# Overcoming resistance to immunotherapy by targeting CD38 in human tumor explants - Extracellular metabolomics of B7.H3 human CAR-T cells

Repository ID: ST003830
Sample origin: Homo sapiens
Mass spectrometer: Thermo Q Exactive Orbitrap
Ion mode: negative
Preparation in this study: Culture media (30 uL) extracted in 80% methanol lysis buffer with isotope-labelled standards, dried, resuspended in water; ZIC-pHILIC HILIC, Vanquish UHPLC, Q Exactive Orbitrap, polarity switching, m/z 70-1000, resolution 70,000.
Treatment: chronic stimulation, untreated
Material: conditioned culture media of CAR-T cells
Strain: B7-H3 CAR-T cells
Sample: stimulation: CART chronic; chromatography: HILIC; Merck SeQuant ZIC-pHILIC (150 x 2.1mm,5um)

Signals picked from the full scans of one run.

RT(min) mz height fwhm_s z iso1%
11.22 437.017 1.3e6 10 - -
11.22 279.052 1.3e6 16 1 13
11.22 157.011 1.0e6 18 - -
11.22 378.036 4.9e5 16 - -
11.22 117.036 2.9e5 170 - -
11.22 294.082 2.5e5 15 - -
11.24 379.032 1.8e6 17 1 15
11.24 135.034 1.5e6 17 - -
11.24 423.046 1.3e6 10 - -
11.24 423.060 5.9e5 13 - -
11.24 163.112 3.7e5 134 - -
11.24 135.038 3.5e5 24 - -
11.24 207.022 3.5e5 7 - -
11.24 152.986 3.1e5 10 - -
11.24 422.049 2.8e5 5 - -
11.26 351.037 2.7e6 18 1 9
11.26 328.937 1.1e6 23 - -
11.26 338.072 1.1e6 16 - -
11.26 459.000 4.6e5 12 - -
11.26 161.026 3.4e5 17 - -
11.26 208.046 2.6e5 10 - -
11.26 363.087 2.5e5 20 - -
11.28 135.025 1.4e6 18 - -
11.28 289.115 1.0e6 10 1 10
11.28 135.025 1.0e6 16 - -
11.28 390.954 8.0e5 25 1 12
11.28 134.988 3.8e5 9 - -
11.28 580.258 3.0e5 66 - -
11.28 417.061 2.6e5 17 - -
11.28 438.021 2.6e5 12 - -
11.30 201.135 9.9e5 14 - -
11.30 392.027 4.8e5 8 - -
11.30 291.083 3.6e5 13 - -
11.30 113.035 3.4e5 49 - -
11.32 96.977 6.6e5 66 - -
11.32 231.109 6.2e5 12 - -
11.32 348.955 3.2e5 30 - -
11.32 176.020 2.9e5 10 - -
11.34 310.988 1.9e6 28 1 9
11.35 156.030 1.2e6 16 - -
11.35 178.050 8.4e5 14 - -
11.35 309.991 4.6e5 29 - -
11.35 220.976 4.5e5 13 - -
11.35 273.024 3.9e5 25 - -
11.35 306.939 3.7e5 25 - -
11.35 321.046 3.3e5 19 - -
11.35 466.942 2.6e5 17 - -
11.35 112.051 2.5e5 44 - -
11.37 221.030 4.9e5 27 - -
11.37 136.040 2.8e5 96 - -
11.37 238.007 2.8e5 35 - -
11.37 313.019 2.7e5 17 - -
11.41 135.036 8.4e5 21 - -
11.41 363.037 3.9e5 16 - -
11.41 467.044 3.6e5 12 - -
11.41 179.019 3.5e5 10 - -
11.43 388.965 1.3e6 21 - -
11.43 247.045 3.3e5 12 - -
11.45 184.985 2.0e6 15 1 4
11.45 239.003 1.0e6 35 - -
11.45 267.035 3.4e5 13 - -
11.45 245.041 2.7e5 13 - -
11.47 201.051 1.3e6 10 1 7
11.47 293.051 4.5e5 26 - -
11.47 432.091 3.4e5 10 - -
11.49 387.969 3.3e5 21 - -
11.51 204.998 8.0e5 16 - -
11.51 213.003 5.6e5 18 - -
11.51 275.088 5.3e5 11 - -
11.53 341.072 6.1e5 13 1 15
11.53 216.051 3.2e5 14 - -
11.53 263.040 3.2e5 35 - -
11.55 368.059 2.2e6 12 1 12
11.55 316.980 3.3e5 27 - -
11.57 219.562 2.7e6 13 2 23
11.57 335.042 1.7e6 14 1 13
11.57 129.019 1.4e6 10 - -
11.57 365.081 7.9e5 12 1 17
11.57 454.088 7.6e5 11 - -
11.57 275.040 6.5e5 19 - -
11.57 334.046 4.6e5 12 - -
11.57 379.050 3.2e5 13 - -
11.57 289.067 2.7e5 12 - -
11.59 245.030 1.0e6 18 1 10
11.61 335.006 9.0e5 8 1 12
11.61 257.030 7.3e5 14 1 14
11.63 222.972 5.2e5 11 - -
11.63 242.030 2.9e5 13 - -
11.63 246.991 2.8e5 13 - -
11.65 201.004 2.7e6 12 1 7
11.65 300.949 1.1e6 9 1 12
11.65 302.146 1.0e6 11 1 14
11.65 178.982 9.2e5 12 - -
11.65 235.045 7.5e5 18 1 12
11.65 291.035 2.6e5 16 - -
11.67 149.009 2.5e6 11 1 5
11.68 139.040 7.4e5 9 1 8
11.68 201.040 3.2e5 21 - -
11.70 263.051 7.7e5 11 1 13
11.70 219.062 6.1e5 11 - -
11.70 231.941 5.1e5 13 - -
11.70 194.905 5.0e5 30 - -
11.70 230.996 2.5e5 14 - -
11.72 246.025 3.2e5 11 - -
11.74 146.046 1.2e6 9 - -
11.74 265.056 5.7e5 11 1 12
11.74 210.931 5.1e5 15 - -
11.74 258.920 4.4e5 37 - -
11.74 190.035 3.5e5 9 - -
11.76 172.957 2.5e6 43 - -
11.76 208.934 1.4e6 14 - -
11.76 232.924 6.1e5 26 - -
11.76 308.154 3.9e5 29 - -
11.76 317.062 3.1e5 11 - -
11.76 309.046 3.0e5 14 - -
11.78 362.084 2.1e6 15 1 15
11.78 154.947 7.2e5 42 - -
11.78 286.911 3.9e5 13 - -
11.80 233.030 4.6e5 18 - -
11.80 305.051 3.8e5 33 - -
11.82 187.024 6.2e5 15 1 8
11.84 390.981 1.9e6 11 1 12
11.84 312.007 1.5e6 11 - -
11.84 389.984 4.7e5 9 - -
11.86 166.975 1.1e6 11 - -
11.86 236.023 3.3e5 9 - -
11.90 345.057 3.4e5 13 - -
11.92 262.952 6.0e5 13 - -
11.92 340.930 3.9e5 12 1 14
11.92 204.014 2.9e5 14 - -
11.94 617.153 1.7e6 12 1 21
11.94 110.970 1.3e6 4 - -
11.94 305.062 1.2e6 11 1 10
11.94 308.072 5.6e5 13 2 22
11.96 366.927 1.7e6 13 1 19
11.96 263.051 9.2e5 13 1 8
11.96 219.062 6.3e5 13 - -
11.98 348.916 5.9e5 14 1 19
11.98 186.965 5.0e5 11 - -
12.00 200.965 2.6e6 9 1 4
12.00 132.995 1.0e6 11 - -
12.00 128.968 7.2e5 9 1 12
12.00 204.979 3.4e5 8 - -
12.00 424.919 2.9e5 7 - -
12.00 402.925 2.8e5 7 - -
12.00 131.998 2.6e5 9 - -
12.02 287.953 2.8e6 13 - -
12.02 209.975 2.4e6 12 - -
12.02 148.954 1.7e6 8 - -
12.02 110.970 1.6e6 7 - -
12.02 290.946 1.2e6 11 1 10
12.02 289.948 1.2e6 13 - -
12.02 298.916 1.2e6 8 - -
12.02 198.954 8.0e5 49 - -
12.02 312.942 6.5e5 9 - -
12.02 138.987 6.1e5 13 - -
12.02 211.971 4.7e5 12 - -
12.02 314.945 4.4e5 12 1 14
12.02 402.994 4.2e5 12 - -
12.02 202.941 4.0e5 9 - -
12.02 228.920 3.9e5 12 - -
12.02 271.937 3.5e5 14 1 24
12.02 192.961 3.3e5 12 - -
12.02 221.938 2.6e5 7 - -
12.04 96.977 5.3e5 13 - -
12.04 365.930 4.2e5 14 - -
12.06 392.923 2.8e5 13 - -
12.08 269.942 8.6e5 15 - -
12.08 208.937 7.6e5 6 - -
12.10 194.940 4.6e5 8 - -
12.10 218.944 3.0e5 8 - -
12.12 113.024 1.7e6 14 - -
12.12 293.051 6.2e5 15 - -
12.12 456.807 5.0e5 17 - -
12.12 272.918 4.6e5 5 - -
12.14 336.858 1.8e6 17 - -
12.14 252.914 1.4e6 9 - -
12.14 391.018 5.3e5 11 - -
12.16 293.175 1.9e6 323 1 27
12.16 232.883 8.7e5 13 - -
12.16 218.905 8.6e5 14 - -
12.16 96.962 7.7e5 9 - -
12.16 96.964 3.7e5 8 - -
12.16 351.037 3.5e5 9 - -
12.16 204.998 2.7e5 14 - -
12.16 176.933 2.6e5 11 - -
12.18 176.916 1.5e6 11 - -
12.18 195.926 1.1e6 11 - -
12.18 292.894 7.8e5 11 - -
12.18 254.893 6.0e5 9 - -
12.18 134.916 3.7e5 14 - -
12.20 97.959 1.2e6 9 - -
12.20 236.883 8.0e5 9 - -
12.22 85.029 2.0e6 7 - -
12.22 268.996 9.0e5 11 - -
12.22 314.876 8.3e5 13 - -
12.22 280.890 3.5e5 12 - -
12.22 272.041 3.1e5 11 - -
12.22 338.854 2.7e5 17 - -
12.24 288.986 1.7e6 12 1 9
